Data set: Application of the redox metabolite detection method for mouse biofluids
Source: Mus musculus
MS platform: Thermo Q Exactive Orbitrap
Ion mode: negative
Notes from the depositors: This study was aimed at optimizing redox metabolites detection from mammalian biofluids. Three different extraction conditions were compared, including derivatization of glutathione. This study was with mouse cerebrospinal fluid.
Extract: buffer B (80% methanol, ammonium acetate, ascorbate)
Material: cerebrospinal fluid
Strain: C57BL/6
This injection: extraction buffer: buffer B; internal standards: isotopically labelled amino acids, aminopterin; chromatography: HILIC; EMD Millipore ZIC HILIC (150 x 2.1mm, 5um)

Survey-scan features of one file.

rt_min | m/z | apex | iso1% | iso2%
15.48 | 306.897 | 2.0e4 | - | -
15.48 | 149.061 | 1.9e4 | - | -
15.48 | 238.128 | 1.5e4 | - | -
15.51 | 179.056 | 3.3e4 | - | -
15.51 | 201.113 | 2.3e4 | - | -
15.51 | 196.936 | 2.2e4 | - | -
15.51 | 188.955 | 1.9e4 | - | -
15.51 | 236.174 | 1.8e4 | - | -
15.51 | 212.075 | 1.8e4 | - | -
15.51 | 242.221 | 1.8e4 | - | -
15.51 | 235.904 | 1.5e4 | - | -
15.51 | 97.030 | 1.5e4 | - | -
15.53 | 166.958 | 2.7e4 | - | -
15.53 | 167.038 | 2.7e4 | - | -
15.53 | 118.009 | 2.1e4 | - | -
15.53 | 123.045 | 1.6e4 | - | -
15.56 | 157.051 | 2.1e4 | - | -
15.56 | 134.986 | 1.9e4 | - | -
15.56 | 207.139 | 1.5e4 | - | -
15.58 | 450.818 | 1.7e4 | - | -
15.58 | 224.028 | 1.7e4 | - | -
15.58 | 125.036 | 1.5e4 | - | -
15.61 | 194.906 | 2.3e4 | - | -
15.61 | 234.932 | 2.0e4 | - | -
15.61 | 145.014 | 2.0e4 | - | -
15.61 | 292.892 | 1.8e4 | - | -
15.63 | 169.098 | 1.8e4 | - | -
15.66 | 112.040 | 2.8e4 | - | -
15.68 | 169.087 | 3.3e4 | - | -
15.68 | 83.014 | 2.3e4 | - | -
15.68 | 199.134 | 2.1e4 | - | -
15.68 | 94.030 | 1.8e4 | - | -
15.68 | 166.044 | 1.7e4 | - | -
15.71 | 158.976 | 2.5e4 | - | -
15.71 | 105.056 | 2.3e4 | - | -
15.71 | 197.958 | 1.8e4 | - | -
15.71 | 153.031 | 1.8e4 | - | -
15.71 | 372.067 | 1.5e4 | - | -
15.73 | 185.009 | 7.8e4 | - | -
15.73 | 137.967 | 2.3e4 | - | -
